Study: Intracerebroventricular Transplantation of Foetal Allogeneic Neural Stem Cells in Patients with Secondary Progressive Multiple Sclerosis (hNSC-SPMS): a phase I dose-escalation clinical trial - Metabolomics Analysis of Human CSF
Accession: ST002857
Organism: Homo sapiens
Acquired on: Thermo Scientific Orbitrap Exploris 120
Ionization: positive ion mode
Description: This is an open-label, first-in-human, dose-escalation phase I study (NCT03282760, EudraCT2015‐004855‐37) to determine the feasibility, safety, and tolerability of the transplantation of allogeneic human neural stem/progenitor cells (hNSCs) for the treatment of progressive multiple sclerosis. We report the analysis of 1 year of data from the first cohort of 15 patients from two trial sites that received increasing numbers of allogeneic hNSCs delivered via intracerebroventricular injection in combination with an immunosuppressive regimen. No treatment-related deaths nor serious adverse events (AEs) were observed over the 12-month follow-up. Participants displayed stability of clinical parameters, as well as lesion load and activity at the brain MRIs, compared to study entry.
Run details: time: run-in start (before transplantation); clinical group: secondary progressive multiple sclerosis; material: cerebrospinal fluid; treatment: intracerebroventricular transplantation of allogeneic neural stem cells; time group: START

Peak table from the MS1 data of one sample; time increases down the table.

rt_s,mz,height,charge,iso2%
110,328.197,5.5e5,-,-
110,303.141,2.3e5,-,-
110,141.091,1.4e5,-,-
110,253.141,1.2e5,-,-
110,239.175,1.0e5,-,-
110,737.621,7.5e4,-,-
110,158.118,7.9e5,-,-
110,333.152,6.6e5,-,-
110,211.130,2.4e5,-,-
110,189.149,1.3e5,-,-
110,459.257,9.7e4,-,-
110,829.823,8.0e4,-,-
111,170.118,5.6e5,-,-
111,213.110,3.0e5,-,-
111,171.138,2.5e5,-,-
111,111.522,2.4e5,-,-
111,115.076,2.2e5,-,-
111,347.168,1.7e5,-,-
111,223.094,1.2e5,-,-
111,183.102,1.2e5,-,-
111,101.060,1.1e5,-,-
111,178.159,6.4e4,-,-
111,180.102,8.7e5,-,-
111,182.190,7.8e5,-,-
111,363.238,4.4e5,-,-
111,385.220,3.8e5,-,-
111,269.172,2.4e5,-,-
111,257.099,1.8e5,-,-
111,169.085,1.2e5,-,-
111,283.188,1.1e5,-,-
111,156.102,1.1e5,-,-
111,187.096,7.1e4,-,-
111,165.983,5.6e4,-,-
111,411.094,5.6e4,-,-
111,289.162,6.8e5,-,-
111,213.142,5.6e5,-,-
111,99.014,3.8e5,-,-
111,259.151,3.4e5,-,-
111,252.157,2.8e5,-,-
111,112.520,9.9e4,-,-
111,255.121,9.7e4,-,-
111,238.141,9.5e4,-,-
111,113.096,9.3e4,-,-
111,556.173,9.3e4,-,-
111,255.156,7.8e4,-,-
111,157.086,7.4e4,-,-
111,702.214,6.9e4,-,-
111,178.991,5.8e4,-,-
111,181.086,5.1e4,-,-
111,194.975,1.6e5,-,-
111,330.163,1.2e5,-,-
111,102.092,1.2e5,-,-
111,169.086,8.7e4,-,-
111,158.986,8.6e4,-,-
111,295.115,6.7e4,-,-
111,282.279,6.1e4,-,-
111,195.099,6.0e4,-,-
111,239.237,5.2e4,-,-
111,217.034,5.0e4,-,-
111,145.035,4.9e4,-,-
112,90.008,2.0e5,-,-
112,317.157,1.9e5,-,-
112,185.080,9.1e4,-,-
112,237.110,8.0e4,-,-
112,209.115,1.1e5,-,-
112,254.136,7.5e4,-,-
112,73.065,5.8e4,-,-
112,229.191,4.4e5,-,-
112,257.168,1.7e5,-,-
112,129.055,4.4e4,-,-
113,211.144,6.0e5,-,-
113,303.058,4.2e5,-,-
113,102.034,3.8e5,-,-
113,97.515,3.7e5,-,-
113,111.519,3.6e5,-,-
113,245.136,3.5e5,-,-
113,190.979,3.3e5,-,-
113,102.509,2.7e5,-,-
113,103.508,1.7e5,-,-
113,123.081,1.5e5,-,-
113,321.131,1.2e5,-,-
113,766.757,8.6e4,-,-
113,512.823,8.6e4,-,-
113,110.060,7.0e4,-,-
113,301.888,6.9e4,-,-
113,241.884,5.7e4,-,-
113,184.485,4.8e4,-,-
113,113.060,4.4e4,-,-
113,173.982,4.3e4,-,-
113,149.117,5.6e5,-,-
113,400.254,4.3e5,-,-
113,94.045,2.6e5,-,-
113,243.120,2.3e5,-,-
113,90.008,1.7e5,-,-
113,221.078,1.6e5,-,-
113,256.263,1.5e5,-,-
113,104.507,9.7e4,-,-
113,90.006,9.3e4,-,-
113,209.129,8.6e4,-,-
113,147.031,6.2e4,-,-
113,118.050,5.4e4,-,-
113,329.160,7.1e5,-,-
113,236.126,2.4e5,-,-
113,301.126,1.8e5,-,-
113,192.976,1.8e5,-,-
113,862.978,1.2e5,-,-
113,124.039,8.2e4,-,-
113,108.015,7.1e4,-,-
113,143.107,6.8e4,-,-
113,130.050,6.1e4,-,-
113,160.097,6.1e4,-,-
113,199.095,5.7e4,-,-
113,109.101,8.8e5,-,-
113,212.126,4.7e5,-,-
113,287.147,3.8e5,-,-
113,217.191,3.2e5,-,-
113,210.089,2.9e5,-,-
113,154.556,1.7e5,-,-
113,113.017,1.7e5,-,-
113,137.096,1.4e5,-,-
113,272.058,1.4e5,-,-
113,767.093,1.3e5,-,-
113,195.113,1.1e5,-,-
113,862.727,8.8e4,-,-
113,117.960,8.4e4,-,-
113,213.076,7.2e4,-,-
113,127.075,6.8e4,-,-
113,185.154,6.0e4,-,-
113,369.352,5.8e4,-,-
113,153.993,5.6e4,-,-
113,166.086,5.3e4,-,-
113,158.154,5.0e4,-,-
113,132.066,4.5e4,-,-
114,215.125,4.2e5,-,-
114,494.812,2.7e5,-,-
114,282.910,2.3e5,-,-
114,93.504,2.2e5,-,-
114,195.993,1.7e5,-,-
114,115.016,1.6e5,-,-
114,217.957,1.2e5,-,-
114,210.148,1.2e5,-,-
114,217.425,1.2e5,-,-
114,287.397,1.1e5,-,-
114,116.015,1.0e5,-,-
114,132.531,8.7e4,-,-
114,95.502,8.6e4,-,-
114,228.933,7.9e4,-,-
114,183.988,6.7e4,-,-
114,116.524,6.2e4,-,-
114,595.156,6.1e4,-,-
114,285.242,5.7e4,-,-
114,187.126,5.7e4,-,-
114,90.055,5.5e4,-,-
114,84.044,3.2e5,-,-
114,156.991,1.7e5,-,-
114,317.194,1.6e5,-,-
114,862.852,1.3e5,-,-
114,153.091,1.1e5,-,-
114,265.105,1.1e5,-,-
114,84.081,1.0e5,-,-
114,766.869,9.2e4,-,-
114,668.177,8.1e4,-,-
114,112.967,7.0e4,-,-
114,73.532,5.1e4,-,-
114,361.222,3.0e5,-,-
114,131.974,2.7e5,-,-
114,127.112,1.2e5,-,-
114,195.186,9.0e4,-,-
114,311.147,6.4e4,-,-
114,146.081,6.2e4,-,-
114,158.081,6.1e4,-,-
114,225.060,5.2e4,-,-
114,100.014,5.1e4,-,-
114,159.113,4.8e4,-,-
114,271.152,5.3e5,-,-
114,98.014,3.2e5,-,-
114,137.133,2.6e5,-,-
114,193.084,1.4e5,-,-
114,94.502,1.1e5,-,-
114,171.101,1.1e5,-,-
114,167.999,8.9e4,-,-
114,766.981,7.1e4,-,-
114,279.232,5.3e4,-,-
115,246.243,7.1e5,-,-
115,206.115,6.4e5,-,-
115,99.014,3.8e5,-,-
115,118.528,3.3e5,-,-
115,184.133,2.5e5,-,-
115,89.008,2.1e5,-,-
115,175.034,1.6e5,-,-
115,268.152,1.5e5,-,-
115,139.988,1.1e5,-,-
115,285.131,8.5e4,-,-
115,135.117,7.9e4,-,-
115,116.107,7.1e4,-,-
115,285.204,6.2e4,-,-
115,253.104,5.9e4,-,-
115,113.518,4.5e4,-,-
115,109.023,5.4e5,-,-
115,248.126,4.0e5,-,-
